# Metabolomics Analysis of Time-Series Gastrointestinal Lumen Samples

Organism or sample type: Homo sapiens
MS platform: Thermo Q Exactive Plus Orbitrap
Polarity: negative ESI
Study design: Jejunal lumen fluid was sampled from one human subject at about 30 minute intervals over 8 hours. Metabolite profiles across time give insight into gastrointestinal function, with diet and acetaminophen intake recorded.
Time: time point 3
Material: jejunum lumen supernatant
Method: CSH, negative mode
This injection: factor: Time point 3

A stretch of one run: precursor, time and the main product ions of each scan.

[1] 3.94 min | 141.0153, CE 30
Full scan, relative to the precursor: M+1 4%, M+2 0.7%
98.9538 94
135.2366 100

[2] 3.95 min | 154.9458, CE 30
72.9914 4
154.9457 100

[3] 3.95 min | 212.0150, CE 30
92.0490 30
134.0266 6
136.0421 28
140.9998 33
146.0958 50
148.1115 100
156.0108 23

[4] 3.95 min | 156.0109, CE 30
78.9716 2
79.9797 3
92.0490 47
127.8267 1
156.0109 100

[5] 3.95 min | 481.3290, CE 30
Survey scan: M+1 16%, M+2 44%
76.9592 73
94.6080 64
156.3748 58
329.4957 65
340.4019 62
391.2325 100
392.6415 71

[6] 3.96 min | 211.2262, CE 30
88.0136 1
92.0489 31
134.0266 3
136.0421 24
140.9998 32
142.9914 1
146.0959 47
148.1116 100
154.9456 6
156.0109 20
156.9419 2
172.9566 2
174.9522 15
201.8981 2
201.9171 3

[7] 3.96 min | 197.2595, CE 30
107.5640 22
114.6388 22
134.8364 25
154.9457 100
176.9277 54

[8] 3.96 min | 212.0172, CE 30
92.0490 26
134.0265 6
136.0422 20
140.9998 33
146.0959 47
148.1116 100
156.0109 18

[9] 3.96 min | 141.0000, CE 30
79.0855 74
81.9183 75
86.0822 98
96.0466 87
101.8779 73
103.9391 75
122.9916 69
128.9428 86
131.9528 94
134.1018 77
135.9205 100
139.1575 72

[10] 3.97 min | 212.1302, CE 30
92.0490 30
134.0264 7
136.0420 26
141.0000 35
146.0958 47
148.1115 100
156.0109 24

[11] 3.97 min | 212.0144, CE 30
92.0490 31
134.0262 6
136.0420 20
140.9998 32
146.0959 49
148.1115 100
156.0109 20
212.0119 7

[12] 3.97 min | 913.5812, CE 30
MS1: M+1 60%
201.7836 2
231.1729 3
233.9751 2
257.1540 45
270.1476 2
275.1642 3
277.1798 10
560.9579 2
605.3810 17
635.4001 2
913.5807 100

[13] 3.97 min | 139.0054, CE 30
72.4524 5
81.6147 5
94.6314 7
96.9584 100
124.5572 5
134.7318 6
139.0050 23

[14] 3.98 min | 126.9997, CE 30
82.4076 100
116.7217 100

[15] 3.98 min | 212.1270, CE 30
92.0489 34
134.0267 5
136.0422 25
140.9999 32
146.0960 48
148.1116 100
156.0109 26

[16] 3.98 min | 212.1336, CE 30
92.0489 34
134.0263 5
136.0423 20
140.9999 30
146.0959 48
148.1115 100
156.0108 21
212.1373 5

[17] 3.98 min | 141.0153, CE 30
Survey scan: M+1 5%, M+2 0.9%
83.6601 86
84.3189 75
93.0496 86
120.1525 100
124.3650 94

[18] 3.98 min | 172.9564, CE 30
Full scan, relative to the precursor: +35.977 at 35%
76.9683 2
154.9457 100
154.9762 1
172.9564 21

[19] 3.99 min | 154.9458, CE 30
71.9635 1
72.9915 4
134.9749 1
154.9457 100

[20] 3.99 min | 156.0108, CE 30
78.9717 3
79.9797 3
92.0489 50
107.8873 1
144.1905 1
156.0109 100

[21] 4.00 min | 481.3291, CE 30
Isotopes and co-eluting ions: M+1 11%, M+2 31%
79.9527 14
197.2515 100
304.2211 14
391.2329 23
454.5183 16

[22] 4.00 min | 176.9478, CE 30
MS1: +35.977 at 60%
94.9792 10
104.9951 1
138.9973 2
156.9415 100
158.9370 10
161.0063 1
174.9537 3
176.9485 20

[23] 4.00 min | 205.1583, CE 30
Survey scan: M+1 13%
205.1361 2
205.1584 100

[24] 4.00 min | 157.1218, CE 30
75.0069 4
93.0523 15
96.9747 4
98.9374 20
113.9246 67
157.1218 100

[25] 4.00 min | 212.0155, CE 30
92.0490 32
134.0266 5
136.0420 22
140.9998 31
146.0960 47
148.1115 100
156.0109 19
212.0134 7

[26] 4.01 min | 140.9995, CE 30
75.4661 100
79.3993 86

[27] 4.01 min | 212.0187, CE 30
92.0490 32
134.0264 7
136.0420 22
141.0000 33
146.0959 49
148.1116 100
156.0108 20

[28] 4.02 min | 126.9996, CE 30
76.9057 100
77.0860 91
81.6289 94
94.8139 87
104.6906 95

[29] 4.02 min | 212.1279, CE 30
92.0489 29
134.0267 5
136.0422 24
140.9998 32
146.0959 49
148.1115 100
156.0108 19

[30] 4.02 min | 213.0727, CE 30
92.0491 15
93.0521 18
136.0422 17
137.0450 7
141.0000 15
142.0032 20
147.0992 47
148.1115 5
149.1151 100
156.0114 9
157.0143 15
